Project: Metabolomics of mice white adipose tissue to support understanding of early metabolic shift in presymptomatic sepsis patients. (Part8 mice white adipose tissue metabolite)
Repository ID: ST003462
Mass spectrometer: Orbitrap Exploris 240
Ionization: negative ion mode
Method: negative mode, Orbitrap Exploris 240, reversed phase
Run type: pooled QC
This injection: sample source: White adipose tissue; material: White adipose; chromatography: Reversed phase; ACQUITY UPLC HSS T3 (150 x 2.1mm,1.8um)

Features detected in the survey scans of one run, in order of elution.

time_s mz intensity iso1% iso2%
126 127.957 5.8e4 - -
126 375.918 5.6e4 - -
126 227.973 5.5e4 - -
126 87.009 4.8e4 - -
126 201.038 4.2e4 - -
126 390.906 3.5e4 - -
126 143.952 3.5e4 - -
126 221.012 3.3e4 - -
127 180.917 9.8e4 - -
127 377.898 9.7e4 14 -
127 214.897 6.4e4 - -
127 256.911 6.3e4 - -
127 115.021 5.5e4 - -
127 188.921 5.0e4 - -
127 196.957 4.8e4 - -
127 216.894 4.5e4 - -
127 535.830 3.9e4 51 -
128 223.918 1.4e5 - -
128 233.947 1.3e5 - -
128 262.909 1.1e5 - -
128 259.910 7.5e4 - -
128 260.909 7.1e4 - -
128 367.869 6.2e4 18 40
128 189.957 5.2e4 - -
128 225.915 5.1e4 - -
128 171.896 4.6e4 - -
128 264.911 4.4e4 - -
128 258.909 3.9e4 - -
128 204.993 3.7e4 - -
128 273.900 3.4e4 - -
128 324.851 3.2e4 - -
128 334.880 8.5e4 - -
128 339.838 5.9e4 - -
128 422.895 5.3e4 - -
128 261.910 4.3e4 - -
128 537.809 3.5e4 - -
129 244.130 8.2e4 - -
129 379.877 7.6e4 - -
129 369.848 6.3e4 - -
129 187.861 5.2e4 - -
129 210.884 3.9e4 - -
129 183.848 3.8e4 - -
129 228.960 3.4e4 - -
129 212.882 3.3e4 - -
130 189.858 3.5e4 - -
131 259.816 3.8e4 - -
132 129.936 1.5e5 - -
132 217.119 6.2e4 - -
132 201.957 4.8e4 - -
133 98.907 3.8e4 - -
136 102.934 6.9e4 - -
137 123.902 1.3e5 - -
139 191.020 4.5e4 - -
140 157.872 1.5e5 - -
140 292.966 9.9e4 - -
140 148.044 6.7e4 - -
140 170.833 6.0e4 - -
140 293.974 5.3e4 - -
141 136.910 1.1e5 - -
141 159.869 4.8e4 - -
142 133.907 9.7e4 - -
144 129.936 2.1e5 - -
144 209.834 1.9e5 - -
144 187.874 1.9e5 - -
144 129.867 1.6e5 - -
144 197.808 1.3e5 - -
144 144.923 1.1e5 - -
144 119.907 7.8e4 - -
144 283.856 6.2e4 - -
144 101.934 3.9e4 - -
145 228.846 7.7e4 - -
146 147.030 4.3e4 - -
146 246.965 3.4e4 - -
147 126.881 1.2e5 - -
147 187.861 5.9e4 - -
147 265.851 5.6e4 - -
147 185.845 3.9e4 - -
147 197.890 3.8e4 - -
147 267.848 3.6e4 - -
147 210.950 3.3e4 - -
148 221.842 1.4e5 - -
148 257.819 9.7e4 - -
148 128.878 8.0e4 - -
148 183.848 6.5e4 - -
148 339.838 4.8e4 - -
148 189.858 4.6e4 - -
148 334.838 3.8e4 - -
148 193.877 3.6e4 - -
148 153.900 3.2e4 - -
148 359.996 8.5e4 22 29
148 358.988 8.0e4 - -
148 505.926 3.3e4 - -
149 111.020 1.9e5 - -
149 255.822 9.4e4 - -
152 216.872 3.2e4 - -
156 123.902 1.7e5 - -
156 102.934 8.0e4 - -
156 285.853 4.3e4 - -
157 144.923 2.0e5 - -
157 119.908 1.6e5 - -
157 173.926 1.6e5 - -
157 85.946 1.1e5 - -
157 101.934 7.2e4 - -
157 134.895 7.1e4 - -
157 115.921 6.3e4 - -
157 163.897 6.1e4 - -
157 298.906 5.1e4 - -
157 121.905 4.5e4 - -
157 99.926 4.3e4 - -
157 171.947 3.8e4 - -
157 130.936 3.6e4 - -
157 262.929 2.0e5 - -
157 252.900 1.7e5 - -
157 254.897 1.1e5 - -
157 288.877 8.9e4 - -
157 290.874 6.8e4 - -
157 264.926 5.8e4 - -
157 228.968 4.7e4 - -
157 218.939 4.7e4 - -
158 272.958 9.2e4 - -
159 133.907 1.1e5 - -
163 463.794 5.1e4 - -
163 123.878 1.0e5 - -
163 258.182 4.4e4 - -
163 315.864 4.1e4 - -
164 219.863 2.0e5 - -
164 195.811 1.0e5 - -
164 165.844 8.4e4 - -
164 159.860 3.7e4 - -
165 199.805 5.6e4 - -
165 240.872 5.1e4 - -
165 177.845 4.3e4 - -
165 203.844 4.1e4 - -
165 179.842 3.8e4 - -
166 189.871 1.4e5 - -
166 155.910 5.3e4 - -
168 102.934 7.7e4 - -
169 218.868 3.2e4 - -
171 289.923 5.0e4 - -
171 307.984 3.7e4 - -
172 287.926 7.3e4 - -
172 297.955 5.0e4 - -
172 133.907 1.0e5 - -
173 293.885 9.9e4 - -
173 145.881 6.1e4 - -
173 322.045 5.8e4 - -
173 119.908 5.5e4 - -
175 346.865 3.3e4 - -
176 102.934 8.0e4 - -
177 134.895 3.5e4 - -
178 133.907 1.1e5 - -
178 237.930 3.9e4 - -
179 238.875 1.2e5 - -
180 199.899 1.9e5 - -
181 145.941 5.3e4 - -
181 484.790 4.3e4 - -
182 245.114 7.7e4 - -
183 123.902 1.8e5 - -
183 498.785 5.7e4 - -
183 126.874 4.5e4 - -
183 151.897 3.5e4 - -
184 265.890 9.2e4 - -
184 119.908 7.3e4 - -
184 283.856 7.3e4 - -
184 125.899 6.1e4 - -
184 187.109 8.9e4 - -
185 213.873 1.2e5 - -
185 143.884 8.9e4 - -
186 242.887 6.3e4 - -
187 148.879 9.6e4 - -
188 226.900 8.4e4 - -
188 210.879 5.9e4 - -
188 104.929 3.7e4 - -
189 116.928 2.1e5 - -
189 230.843 4.9e4 - -
189 173.876 3.7e4 - -
193 461.795 4.1e4 - -
197 153.913 1.7e5 - -
197 248.904 7.6e4 - -
197 216.870 3.4e4 - -
200 242.078 1.5e5 11 -
200 366.943 3.7e4 - -
200 275.880 4.6e4 - -
200 376.972 3.3e4 - -
204 173.987 3.6e4 - -
206 163.941 2.0e5 - -
206 133.907 1.2e5 - -
206 148.919 5.1e4 - -
207 656.715 1.1e5 - -
208 297.827 3.3e4 - -
208 192.929 4.6e4 - -
209 657.717 3.4e4 - -
211 145.941 5.4e4 - -
211 466.792 4.1e4 - -
211 482.790 3.9e4 - -
211 125.899 5.9e4 - -
211 195.907 3.8e4 - -
212 220.909 6.4e4 - -
212 173.093 4.4e4 - -
214 455.787 3.7e4 - -
